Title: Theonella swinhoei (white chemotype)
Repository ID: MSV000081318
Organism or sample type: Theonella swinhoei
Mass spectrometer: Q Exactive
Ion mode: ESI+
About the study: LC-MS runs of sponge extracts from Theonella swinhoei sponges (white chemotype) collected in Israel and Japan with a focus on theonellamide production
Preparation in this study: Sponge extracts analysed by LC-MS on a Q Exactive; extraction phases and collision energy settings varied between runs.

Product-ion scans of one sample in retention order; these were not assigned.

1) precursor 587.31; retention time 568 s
(133.0860 58)
(173.0598 100)
(174.0630 13)
(175.0755 50)
(177.1125 13)
(197.1175 9)
(217.0860 25)
(219.1014 26)
(241.1443 11)
(587.3051 62)

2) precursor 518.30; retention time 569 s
(113.0601 21)
(133.0861 56)
(173.0598 100)
(174.0630 18)
(175.0755 95)
(201.0911 23)
(217.0864 17)
(219.1017 27)
(299.0615 60)
(344.9766 17)

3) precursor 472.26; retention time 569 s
(105.0339 13)
(113.0601 12)
(133.0860 17)
(173.0598 100)
(174.0631 13)
(175.0754 40)
(177.1123 3)
(201.0909 22)
(217.0859 16)
(219.1017 10)

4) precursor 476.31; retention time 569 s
(105.0339 25)
(106.0523 34)
(113.0601 40)
(133.0860 100)
(167.0701 27)
(175.0755 70)
(176.0790 11)
(177.1128 18)
(201.0910 36)
(219.1017 17)

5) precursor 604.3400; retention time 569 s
(133.0860 27)
(173.0598 100)
(174.0631 12)
(175.0754 60)
(177.1124 7)
(201.0911 10)
(217.0860 26)
(219.1015 24)
(303.1227 8)
(367.2114 10)

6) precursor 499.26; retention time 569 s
(105.0339 18)
(106.0523 37)
(113.0601 100)
(133.0861 43)
(167.0703 29)
(173.0598 51)
(174.0632 6)
(175.0756 21)
(217.0859 9)
(219.1017 8)

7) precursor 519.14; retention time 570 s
(113.0601 25)
(133.0860 65)
(167.0556 17)
(167.0704 15)
(173.0598 26)
(175.0755 100)
(201.0911 27)
(219.1017 27)
(299.0615 56)
(300.0617 15)

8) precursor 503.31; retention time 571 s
(105.0340 32)
(113.0601 82)
(114.0636 13)
(133.0861 100)
(167.0703 11)
(169.0864 11)
(175.0755 48)
(177.1128 19)
(219.1018 18)
(293.1378 11)

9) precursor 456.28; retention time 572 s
(105.0339 15)
(113.0601 100)
(114.0633 7)
(133.0860 24)
(173.0598 48)
(174.0632 7)
(175.0755 22)
(177.1126 4)
(217.0861 6)
(219.1018 6)

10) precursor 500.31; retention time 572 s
(105.0339 26)
(106.0523 49)
(113.0601 100)
(133.0861 51)
(167.0703 40)
(173.0598 65)
(175.0756 37)
(177.1124 9)
(217.0861 11)
(219.1017 12)

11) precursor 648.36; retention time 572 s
(173.0598 100)
(174.0631 11)
(175.0754 57)
(177.1123 10)
(201.0910 63)
(217.0859 28)
(219.1016 27)
(239.1275 10)
(277.1795 9)
(367.2115 29)

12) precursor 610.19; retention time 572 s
(133.0861 51)
(151.1117 20)
(179.1067 23)
(197.1173 47)
(239.0951 25)
(239.1277 37)
(241.1433 100)
(285.0094 41)
(299.0614 25)
(355.0698 47)

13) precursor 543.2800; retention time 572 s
(113.0601 100)
(133.0861 44)
(167.0704 10)
(173.0598 74)
(174.0632 9)
(175.0755 35)
(177.1127 10)
(217.0859 18)
(219.1015 14)
(543.2790 8)

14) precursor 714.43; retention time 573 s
(151.1118 13)
(169.1224 3)
(177.1124 3)
(179.1067 23)
(195.1018 3)
(197.1173 54)
(239.1278 18)
(240.1315 2)
(241.1434 100)
(285.1695 4)

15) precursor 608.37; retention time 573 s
(133.0861 76)
(175.0755 100)
(177.1123 19)
(219.1019 41)
(239.0949 19)
(239.1273 73)
(241.1434 19)
(285.0094 25)
(299.0616 19)
(355.0696 35)

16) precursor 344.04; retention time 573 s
(89.0604 15)
(98.9847 100)
(105.0339 3)
(133.0861 11)
(174.9923 40)
(175.0754 11)
(176.9891 7)
(177.1122 2)
(251.0001 6)
(252.9970 3)

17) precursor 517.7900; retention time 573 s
(113.0601 16)
(133.0860 35)
(167.0703 20)
(173.0598 100)
(174.0631 15)
(175.0755 71)
(201.0911 29)
(217.0861 18)
(219.1016 21)
(299.0615 43)

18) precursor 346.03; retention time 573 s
(89.0603 11)
(98.9847 100)
(113.0601 2)
(133.0860 7)
(174.9922 29)
(176.9891 12)
(197.1171 2)
(249.1171 2)
(251.0000 3)
(252.9969 4)

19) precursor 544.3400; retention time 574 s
(113.0601 100)
(133.0860 40)
(167.0705 7)
(173.0598 77)
(174.0631 11)
(175.0755 50)
(176.0785 6)
(177.1128 9)
(217.0860 19)
(219.1016 24)

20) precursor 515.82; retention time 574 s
(113.0601 9)
(133.0861 20)
(167.0703 14)
(173.0598 100)
(174.0632 11)
(175.0755 21)
(177.1125 5)
(201.0910 11)
(217.0859 19)
(219.1015 6)

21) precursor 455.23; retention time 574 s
(105.0339 12)
(113.0601 100)
(114.0635 6)
(133.0861 22)
(173.0598 54)
(174.0632 7)
(175.0755 17)
(177.1127 4)
(217.0860 7)
(219.1021 4)

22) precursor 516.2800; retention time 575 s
(113.0602 9)
(133.0861 19)
(167.0703 8)
(173.0598 100)
(174.0632 12)
(175.0755 44)
(177.1126 5)
(201.0910 24)
(217.0859 18)
(219.1019 13)

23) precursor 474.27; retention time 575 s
(105.0339 16)
(113.0601 15)
(133.0860 41)
(173.0598 100)
(174.0632 17)
(175.0756 55)
(176.0788 7)
(177.1126 9)
(217.0861 13)
(219.1016 12)

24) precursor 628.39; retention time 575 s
(133.0861 40)
(151.1117 16)
(177.1122 12)
(179.1066 20)
(195.1015 12)
(197.1172 56)
(239.1277 75)
(240.1312 14)
(241.1434 100)
(242.1467 14)

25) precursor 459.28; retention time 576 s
(105.0340 29)
(113.0601 82)
(133.0861 100)
(169.0860 29)
(175.0757 36)
(177.1131 20)
(203.1069 13)
(219.1019 14)
(293.1385 19)
(443.2267 14)

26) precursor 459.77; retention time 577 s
(105.0339 16)
(113.0601 56)
(133.0861 82)
(167.0555 23)
(169.0860 18)
(175.0755 17)
(177.1128 19)
(225.0430 12)
(293.1386 15)
(359.0282 100)

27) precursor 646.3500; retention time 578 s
(173.0599 100)
(177.1124 7)
(217.0860 27)
(231.1016 12)
(255.1383 8)
(257.0804 9)
(275.1273 18)
(303.1226 47)
(304.1259 10)
(347.1484 14)

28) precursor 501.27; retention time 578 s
(105.0340 30)
(113.0601 100)
(133.0861 64)
(173.0598 76)
(174.0631 12)
(175.0756 46)
(177.1133 9)
(201.0910 26)
(217.0861 11)
(219.1018 16)

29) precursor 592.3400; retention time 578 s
(133.0861 96)
(175.0757 17)
(177.1128 23)
(239.0948 33)
(285.0096 100)
(286.0098 20)
(293.1385 25)
(299.0617 42)
(355.0699 52)
(418.9954 17)

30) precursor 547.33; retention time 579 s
(133.0860 100)
(161.0596 30)
(167.0705 12)
(175.0755 50)
(177.1131 23)
(205.0861 19)
(219.1019 21)
(225.1122 10)
(293.1382 19)
(531.2821 12)
